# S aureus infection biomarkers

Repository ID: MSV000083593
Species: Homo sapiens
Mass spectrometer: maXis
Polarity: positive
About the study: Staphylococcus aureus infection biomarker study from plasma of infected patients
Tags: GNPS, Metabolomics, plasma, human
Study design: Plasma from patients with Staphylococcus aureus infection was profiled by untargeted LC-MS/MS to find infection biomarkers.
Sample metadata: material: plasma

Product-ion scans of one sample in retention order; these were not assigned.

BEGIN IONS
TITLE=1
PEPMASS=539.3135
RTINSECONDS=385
104.1066 38
146.9837 23
184.0761 24
198.9643 7
279.0497 5
337.2090 6
337.2777 6
361.2018 5
473.1990 13
483.2452 100
484.2543 10
502.3141 9
539.3142 5
END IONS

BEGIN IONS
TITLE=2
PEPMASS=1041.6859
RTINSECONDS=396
104.1064 24
184.0727 49
185.0756 3
459.2445 3
478.3282 8
496.3383 100
497.3417 25
498.3456 4
518.3193 6
528.3438 5
544.3373 3
546.3543 87
547.3574 25
548.3587 5
1041.6875 12
END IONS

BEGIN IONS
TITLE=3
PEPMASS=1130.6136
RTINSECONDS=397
104.1058 20
184.0729 11
459.2460 38
460.2505 8
461.2513 2
518.3210 100
519.3251 26
520.3272 5
522.3557 5
END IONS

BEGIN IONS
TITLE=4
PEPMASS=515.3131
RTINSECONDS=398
86.0919 3
104.1072 75
146.9810 22
164.9896 4
176.9932 4
184.0785 8
216.9783 5
228.9736 4
240.0990 4
254.9931 3
255.2315 3
258.0406 4
313.2730 34
314.2732 3
315.2828 3
331.2075 3
334.9606 4
358.8665 2
415.1164 2
415.2236 5
449.1968 5
459.2468 100
460.2510 5
478.3279 14
479.3171 2
493.2251 4
END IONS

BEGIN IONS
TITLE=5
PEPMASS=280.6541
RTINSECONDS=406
87.1033 4
91.0563 3
98.9827 4
104.1051 30
112.9891 20
113.9968 4
124.9993 25
130.9994 15
136.9323 21
141.0274 4
149.0171 12
154.9386 15
162.9455 6
163.0134 7
167.0225 4
172.9507 18
180.9573 17
184.0724 100
185.0722 6
190.9622 34
198.9681 21
210.9674 6
214.9589 5
216.9795 51
224.1098 4
228.9768 11
239.9957 3
246.9904 8
END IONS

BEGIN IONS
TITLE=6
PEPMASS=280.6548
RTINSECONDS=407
86.0979 5
104.1070 24
109.1014 4
112.9911 7
118.9170 4
121.0304 7
125.0001 10
131.0011 6
136.9326 16
149.0228 100
150.0272 17
154.9416 11
162.9423 6
166.0585 4
167.0319 4
172.9531 20
180.9617 7
184.0725 49
190.9638 27
198.9658 11
199.9737 6
216.9769 32
228.9746 9
246.9766 5
END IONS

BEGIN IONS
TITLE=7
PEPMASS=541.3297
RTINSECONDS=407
86.0968 5
104.1054 46
125.0034 4
146.9789 24
184.0714 98
185.0726 4
291.1718 3
339.2196 4
339.2887 30
340.2953 7
358.2094 4
359.1718 3
361.2733 5
441.2527 4
475.2169 6
483.2489 6
485.1758 5
485.2624 100
486.1734 5
486.2631 11
504.3489 4
526.3277 4
END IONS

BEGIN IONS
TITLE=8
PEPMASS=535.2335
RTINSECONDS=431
103.0758 5
104.1091 14
105.1141 6
116.0788 4
124.9992 4
184.0725 25
191.1247 4
477.1928 4
515.3038 5
535.2361 100
END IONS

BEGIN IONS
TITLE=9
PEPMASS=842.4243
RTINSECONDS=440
110.0671 3
115.0752 5
133.0851 6
145.0680 3
147.0462 5
159.1046 3
177.1138 6
184.0746 17
191.0772 5
195.0525 3
281.0536 11
282.0466 3
283.0328 5
299.0081 3
299.0614 100
300.0594 31
301.0610 12
323.0966 4
325.0772 4
517.1793 2
575.3047 3
END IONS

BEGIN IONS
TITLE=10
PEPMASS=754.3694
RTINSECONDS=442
89.0596 7
101.0564 5
145.0750 3
147.0461 7
147.1020 4
184.0756 10
189.0881 6
191.0800 3
195.0575 3
196.0484 4
205.1405 4
222.1432 4
225.1066 3
281.0548 11
283.0486 3
298.9913 3
299.0579 100
300.0601 25
301.0588 24
325.0759 4
372.2400 3
751.5175 5
END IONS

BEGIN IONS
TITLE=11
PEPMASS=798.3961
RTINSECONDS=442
104.1060 4
133.0863 8
147.0462 10
163.0636 6
179.1311 3
184.0737 100
185.0779 5
191.1275 5
199.0870 3
281.0446 4
299.0604 46
300.0596 18
301.0469 5
302.0518 3
END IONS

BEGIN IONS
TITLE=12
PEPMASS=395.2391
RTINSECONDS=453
184.0734 23
264.2655 18
265.2616 3
267.1570 6
285.1660 9
303.1408 3
303.1824 26
304.2190 3
393.2199 3
395.2397 100
END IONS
